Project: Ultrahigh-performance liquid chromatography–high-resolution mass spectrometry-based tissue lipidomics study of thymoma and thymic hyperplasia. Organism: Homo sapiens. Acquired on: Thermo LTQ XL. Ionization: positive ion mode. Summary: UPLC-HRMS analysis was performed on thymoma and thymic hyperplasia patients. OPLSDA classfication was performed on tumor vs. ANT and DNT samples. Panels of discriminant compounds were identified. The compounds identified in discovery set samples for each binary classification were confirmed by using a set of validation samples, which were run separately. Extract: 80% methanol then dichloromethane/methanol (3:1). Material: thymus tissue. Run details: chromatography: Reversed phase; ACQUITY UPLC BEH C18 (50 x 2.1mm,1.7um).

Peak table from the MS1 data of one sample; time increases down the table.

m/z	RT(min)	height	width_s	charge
834.636	14.66	7.5e3	9	-
121.125	14.66	5.4e3	9	-
429.461	14.66	5.3e3	11	-
741.643	14.66	3.2e3	25	-
750.562	14.66	2.9e3	18	-
854.698	14.68	1.3e4	13	-
522.559	14.68	8.7e3	14	1
635.643	14.68	7.2e3	15	-
798.680	14.68	6.8e3	7	-
781.636	14.68	6.0e3	24	-
178.037	14.68	5.3e3	9	-
131.118	14.68	3.8e3	93	-
218.061	14.68	3.2e3	7	-
822.679	14.68	3.2e3	8	-
989.957	14.70	1.1e4	14	1
580.602	14.70	8.9e3	8	-
384.382	14.70	4.2e3	34	-
274.018	14.70	3.4e3	6	-
996.308	14.70	3.3e3	15	-
628.599	14.71	1.5e4	7	1
619.526	14.71	9.4e3	20	-
792.669	14.71	8.2e3	50	-
172.064	14.71	4.6e3	87	-
339.334	14.71	4.3e3	18	-
279.094	14.71	3.8e3	10	-
190.106	14.71	3.7e3	81	-
644.572	14.71	3.0e3	6	-
707.739	14.71	2.9e3	6	-
855.702	14.73	7.1e3	14	-
385.362	14.73	4.5e3	16	-
118.122	14.73	3.5e3	88	-
229.199	14.73	3.4e3	44	-
771.609	14.73	3.3e3	24	-
664.455	14.75	6.7e3	36	-
828.683	14.75	6.5e3	18	-
810.635	14.75	4.1e3	24	1
1011.940	14.75	3.6e3	15	1
643.605	14.75	3.2e3	21	-
299.306	14.75	3.0e3	30	-
997.310	14.75	2.9e3	16	-
736.541	14.76	6.6e3	11	-
620.530	14.76	4.1e3	21	-
550.627	14.76	4.0e3	27	-
129.102	14.76	3.5e3	8	-
158.118	14.76	3.4e3	16	-
721.643	14.78	5.6e3	30	1
818.662	14.78	4.9e3	15	-
803.697	14.78	4.6e3	8	-
841.713	14.80	1.2e4	15	1
844.677	14.80	6.1e3	17	1
387.356	14.80	2.8e3	14	-
681.483	14.81	3.6e4	46	1
384.337	14.81	2.0e4	21	-
429.393	14.81	1.3e4	8	1
784.619	14.81	7.4e3	10	-
764.573	14.81	7.1e3	34	1
1046.793	14.81	7.1e3	37	1
773.272	14.81	6.2e3	17	-
739.626	14.81	5.2e3	30	-
974.749	14.81	4.8e3	6	1
966.265	14.81	4.4e3	9	-
428.390	14.81	4.4e3	13	-
136.062	14.81	4.2e3	6	-
178.159	14.81	4.2e3	72	-
618.414	14.81	3.6e3	6	-
947.773	14.81	3.1e3	36	-
315.519	14.81	2.9e3	9	-
146.081	14.81	2.8e3	10	-
764.638	14.83	1.1e4	29	-
598.576	14.83	1.0e4	51	-
121.120	14.83	7.4e3	16	-
816.731	14.83	5.9e3	8	-
790.558	14.83	5.6e3	24	-
386.360	14.83	3.1e3	18	-
667.671	14.85	2.8e4	6	1
644.594	14.85	1.4e4	7	1
885.661	14.85	1.2e4	9	1
604.601	14.85	1.0e4	9	1
338.329	14.85	7.9e3	24	-
894.693	14.85	6.4e3	7	-
565.566	14.85	5.3e3	54	-
800.149	14.85	5.1e3	27	-
782.649	14.85	3.6e3	35	-
928.756	14.85	3.2e3	27	-
198.088	14.85	3.2e3	44	-
159.113	14.85	2.8e3	16	-
656.581	14.86	1.5e4	47	1
837.680	14.86	1.3e4	13	1
710.628	14.86	9.9e3	9	1
384.368	14.86	7.7e3	20	-
780.669	14.86	7.3e3	46	-
126.055	14.86	6.3e3	11	-
1005.952	14.86	4.3e3	10	-
1053.954	14.86	4.1e3	7	-
537.535	14.86	3.4e3	22	-
339.338	14.86	3.3e3	6	-
318.943	14.86	3.2e3	52	-
953.653	14.86	3.0e3	13	-
754.618	14.86	2.9e3	13	-
198.250	14.86	2.9e3	27	-
693.686	14.88	2.4e4	14	1
682.597	14.88	2.0e4	8	1
198.168	14.88	1.3e4	5	-
670.610	14.88	1.3e4	13	1
1031.968	14.88	5.0e3	9	1
427.326	14.88	4.3e3	9	-
158.081	14.88	3.4e3	39	-
708.612	14.89	1.8e4	9	1
384.339	14.89	1.7e4	20	1
663.452	14.89	1.5e4	34	-
630.615	14.89	1.4e4	9	1
736.644	14.89	1.0e4	11	-
200.041	14.89	9.6e3	9	-
429.445	14.89	6.2e3	22	-
429.433	14.89	5.6e3	7	-
902.742	14.89	4.9e3	36	-
338.321	14.89	4.5e3	33	-
774.271	14.89	4.4e3	24	-
712.608	14.89	4.2e3	9	-
284.332	14.89	3.9e3	8	-
430.398	14.89	3.1e3	7	-
429.419	14.91	1.4e4	33	-
772.272	14.91	9.6e3	21	-
734.628	14.91	7.6e3	7	-
145.017	14.91	4.2e3	29	-
726.624	14.91	4.0e3	66	-
197.027	14.91	4.0e3	92	-
782.687	14.91	2.8e3	16	-
738.623	14.93	8.0e3	34	-
429.372	14.93	5.8e3	13	-
166.086	14.93	4.1e3	45	-
568.565	14.93	3.5e3	43	-
471.451	14.93	3.3e3	41	-
918.737	14.93	3.2e3	13	-
964.899	14.94	4.0e4	8	1
765.642	14.94	6.5e3	25	-
946.769	14.94	5.2e3	27	-
339.331	14.94	4.9e3	10	-
966.252	14.94	4.9e3	26	-
870.704	14.94	4.7e3	10	-
911.730	14.94	4.0e3	28	-
384.385	14.94	3.7e3	23	-
921.758	14.94	3.6e3	22	-
808.700	14.94	3.5e3	12	-
144.065	14.94	3.3e3	34	-
724.607	14.94	3.2e3	17	-
871.696	14.94	3.0e3	10	-
251.144	14.96	1.7e4	89	-
429.396	14.96	1.5e4	30	-
800.711	14.96	4.1e3	7	-
198.170	14.98	1.3e4	10	-
238.095	14.98	9.6e3	120	-
596.596	14.98	7.7e3	34	1
802.643	14.98	6.1e3	5	-
755.656	14.98	5.2e3	24	-
161.071	14.98	4.8e3	37	-
294.982	14.98	3.7e3	40	-
296.186	14.98	3.5e3	22	-
328.285	14.98	3.2e3	21	-
425.374	14.98	3.0e3	13	-
906.258	14.99	2.9e4	7	1
812.696	14.99	2.8e4	7	1
802.630	14.99	1.1e4	10	1
384.373	14.99	8.4e3	18	-
628.550	14.99	7.0e3	28	-
737.646	14.99	5.5e3	16	-
600.520	14.99	4.2e3	7	-
157.133	14.99	4.0e3	24	-
283.019	14.99	3.7e3	51	-
923.773	14.99	3.1e3	8	-
404.312	14.99	2.9e3	20	-
620.633	15.01	3.9e4	6	1
429.451	15.01	6.2e3	26	-
919.915	15.01	6.0e3	8	-
665.691	15.01	5.3e3	6	-
121.125	15.01	5.3e3	4	-
307.055	15.01	5.3e3	40	-
781.672	15.01	5.2e3	16	-
848.696	15.01	3.3e3	12	-
430.398	15.01	2.8e3	4	-
685.435	15.01	2.8e3	8	-
312.017	15.02	5.0e3	26	-
124.039	15.02	4.4e3	15	-
651.648	15.02	3.5e3	9	-
821.704	15.02	3.2e3	9	-
922.770	15.04	4.6e3	27	-
870.693	15.04	4.2e3	21	-
401.410	15.04	4.1e3	40	-
286.927	15.04	3.2e3	29	-
624.627	15.06	1.2e4	12	1
808.702	15.06	4.9e3	11	-
429.371	15.06	4.3e3	13	-
795.688	15.07	5.8e3	34	-
273.494	15.07	5.6e3	50	-
698.254	15.07	4.0e3	40	-
111.055	15.07	3.2e3	50	-
824.695	15.07	2.8e3	14	-
151.035	15.09	4.3e3	21	-
429.384	15.09	4.1e3	21	-
1072.329	15.09	3.9e3	8	-
229.199	15.09	3.7e3	55	-
426.321	15.09	3.6e3	28	-
779.657	15.09	3.1e3	9	-
768.670	15.11	5.8e3	20	-
618.404	15.11	3.4e3	22	-
907.789	15.11	3.4e3	6	-
181.101	15.11	2.8e3	18	-
200.041	15.12	8.1e3	12	-
380.316	15.12	4.4e3	26	-
139.050	15.12	3.9e3	34	-
158.118	15.12	3.5e3	21	-
668.655	15.12	3.3e3	10	-
712.607	15.12	3.3e3	12	-
385.332	15.12	3.1e3	10	-
136.061	15.12	3.1e3	15	-
241.566	15.12	2.8e3	31	-
794.686	15.14	8.9e3	32	-
537.581	15.14	7.4e3	9	-
818.719	15.14	7.1e3	13	1
822.716	15.14	4.8e3	10	-
860.733	15.14	4.6e3	31	-
834.717	15.14	4.1e3	44	-
384.379	15.14	3.7e3	25	-
151.096	15.14	3.4e3	19	-
1070.328	15.14	2.9e3	14	-
384.362	15.16	1.3e4	4	-
829.714	15.16	1.1e4	12	1
384.323	15.16	8.6e3	9	-
920.754	15.16	4.9e3	33	-
662.645	15.16	3.5e3	9	-
384.298	15.16	3.2e3	13	-
910.718	15.16	3.0e3	9	-
906.775	15.17	1.1e4	38	-
172.153	15.17	5.5e3	22	-
1071.326	15.17	3.8e3	7	-
949.788	15.17	3.8e3	41	-
937.749	15.17	3.3e3	9	-
628.372	15.17	2.9e3	11	-
904.759	15.19	1.3e4	37	-
830.697	15.19	6.9e3	8	-
668.617	15.19	3.9e3	14	-
384.311	15.19	3.9e3	29	-
786.634	15.19	3.1e3	12	-
932.790	15.21	1.5e4	44	-
130.086	15.21	9.1e3	38	-
880.712	15.21	7.3e3	9	1
812.653	15.21	4.5e3	18	-
663.531	15.21	4.4e3	17	-
384.935	15.21	3.9e3	118	-
102.126	15.22	9.3e3	8	-
200.043	15.22	7.7e3	7	-
804.683	15.22	5.6e3	9	-
909.712	15.22	4.8e3	21	-
754.654	15.22	4.4e3	43	-
878.743	15.22	4.2e3	47	-
786.647	15.22	3.0e3	5	-
128.070	15.22	2.8e3	11	-
642.602	15.24	2.6e4	38	1
647.557	15.24	1.2e4	20	1
912.764	15.24	8.2e3	19	-
457.399	15.24	7.3e3	72	-
919.742	15.24	3.0e3	14	-
608.633	15.26	1.2e4	7	1
429.417	15.26	1.0e4	18	-
670.633	15.26	8.2e3	20	1
146.117	15.26	3.5e3	11	-
856.714	15.27	8.0e3	15	1
385.341	15.27	6.8e3	46	-
144.102	15.27	6.5e3	35	-
656.630	15.27	5.2e3	6	-
800.143	15.27	4.8e3	27	-
338.325	15.27	4.1e3	5	-
283.283	15.27	3.4e3	24	-
250.972	15.27	2.8e3	14	-
679.707	15.29	1.9e4	7	1
684.613	15.29	1.8e4	34	-
846.291	15.29	1.6e4	17	1
930.774	15.29	1.1e4	34	-
940.795	15.29	6.6e3	21	-
959.809	15.29	4.5e3	34	-
948.785	15.29	4.4e3	52	-
1017.988	15.29	4.3e3	8	-
180.081	15.29	3.4e3	22	-
880.758	15.29	2.9e3	13	-
331.340	15.31	3.9e3	53	-
882.732	15.31	3.3e3	9	-
739.666	15.31	3.2e3	8	-
689.567	15.31	2.9e3	13	-
710.628	15.32	1.0e4	14	1
886.748	15.32	7.3e3	25	1
503.975	15.32	6.8e3	10	2
846.693	15.32	4.9e3	14	-
836.733	15.32	4.7e3	57	-
820.700	15.32	4.1e3	23	-
765.678	15.32	3.7e3	10	-
736.643	15.34	1.5e4	11	1
848.290	15.34	8.1e3	16	1
872.708	15.34	5.7e3	7	1
913.766	15.34	5.7e3	27	-
941.799	15.34	4.9e3	17	-
813.656	15.34	3.7e3	17	-
768.668	15.34	3.5e3	15	-
384.314	15.36	5.2e3	15	-
139.058	15.36	4.0e3	30	-
384.382	15.36	3.9e3	65	-
695.701	15.37	1.5e4	6	1
384.370	15.37	9.7e3	34	-
685.616	15.37	7.2e3	24	-
764.675	15.37	6.2e3	13	-
339.335	15.37	5.8e3	6	-
429.458	15.37	5.5e3	9	-
935.810	15.37	5.1e3	50	-
806.686	15.37	4.7e3	55	1
429.377	15.37	4.3e3	13	-
334.112	15.37	4.0e3	52	-
676.660	15.37	3.9e3	8	-
672.626	15.39	1.1e4	7	1
980.276	15.39	1.0e4	7	1
632.631	15.39	7.9e3	11	-
633.637	15.39	5.7e3	5	-
908.791	15.39	4.5e3	55	-
902.743	15.39	3.7e3	11	-
146.081	15.39	3.3e3	66	-
453.387	15.39	3.1e3	37	-
835.720	15.39	2.8e3	11	-
198.172	15.40	1.1e4	16	-
933.793	15.40	9.4e3	42	-
151.035	15.40	6.4e3	15	-
796.703	15.40	4.7e3	11	-
145.017	15.40	3.4e3	50	-
949.788	15.40	3.3e3	15	-
622.649	15.40	3.3e3	11	-
429.396	15.42	1.4e4	11	-
174.128	15.42	6.9e3	38	-
385.361	15.42	5.7e3	19	-
935.711	15.42	3.8e3	24	-
445.400	15.42	3.8e3	107	-
950.800	15.42	3.7e3	52	-
1046.794	15.42	3.1e3	36	-
861.738	15.42	2.9e3	11	-
158.081	15.42	2.9e3	34	-
837.738	15.42	2.8e3	19	-
888.764	15.44	3.0e4	22	-
942.810	15.44	1.2e4	24	1
843.729	15.44	1.1e4	12	1
788.674	15.44	9.9e3	13	-
338.327	15.44	9.1e3	13	-
905.762	15.44	8.9e3	34	-
958.806	15.44	6.9e3	27	-
919.734	15.44	5.6e3	24	-
272.222	15.44	4.1e3	95	-
699.595	15.44	4.0e3	21	-
151.096	15.44	3.8e3	32	-
125.071	15.44	3.6e3	21	-
458.443	15.44	3.0e3	7	-
914.779	15.45	2.4e4	20	1
384.328	15.45	8.6e3	17	-
893.719	15.45	8.0e3	25	1
200.042	15.45	7.2e3	8	-
830.660	15.45	6.6e3	5	1
931.777	15.45	6.3e3	26	-
429.373	15.45	5.7e3	56	-
909.693	15.45	4.6e3	13	-
209.154	15.45	4.1e3	44	-
158.964	15.45	3.5e3	15	-
128.070	15.45	2.8e3	16	-
907.778	15.47	6.0e3	38	-
429.436	15.47	4.2e3	21	-
960.821	15.47	4.1e3	69	-
386.360	15.47	4.1e3	12	-
389.396	15.47	3.2e3	10	-
359.011	15.47	3.1e3	14	-
406.338	15.47	2.8e3	7	-
121.127	15.47	2.8e3	8	-
934.806	15.49	9.4e3	53	-
814.690	15.49	5.7e3	18	-
790.689	15.49	4.2e3	12	1
916.795	15.50	2.9e4	35	-
429.420	15.50	1.1e4	37	-
114.091	15.50	9.0e3	45	-
762.659	15.50	8.5e3	18	1
118.122	15.50	3.7e3	46	-
328.285	15.50	3.6e3	39	-
132.065	15.50	3.2e3	17	-
920.816	15.50	3.0e3	11	-
384.330	15.52	8.6e3	5	-
648.663	15.52	4.1e3	5	-
961.825	15.52	3.4e3	37	-
187.047	15.52	3.1e3	16	-
204.123	15.52	2.9e3	11	-
191.086	15.54	5.0e3	17	-
429.464	15.54	4.9e3	14	-
212.149	15.54	4.0e3	27	-
146.117	15.54	3.7e3	18	-
867.704	15.54	3.5e3	36	-
880.760	15.54	3.1e3	18	-
435.327	15.54	3.0e3	21	-
711.632	15.54	2.9e3	5	-
889.767	15.55	1.4e4	20	-
652.660	15.55	4.6e3	7	-
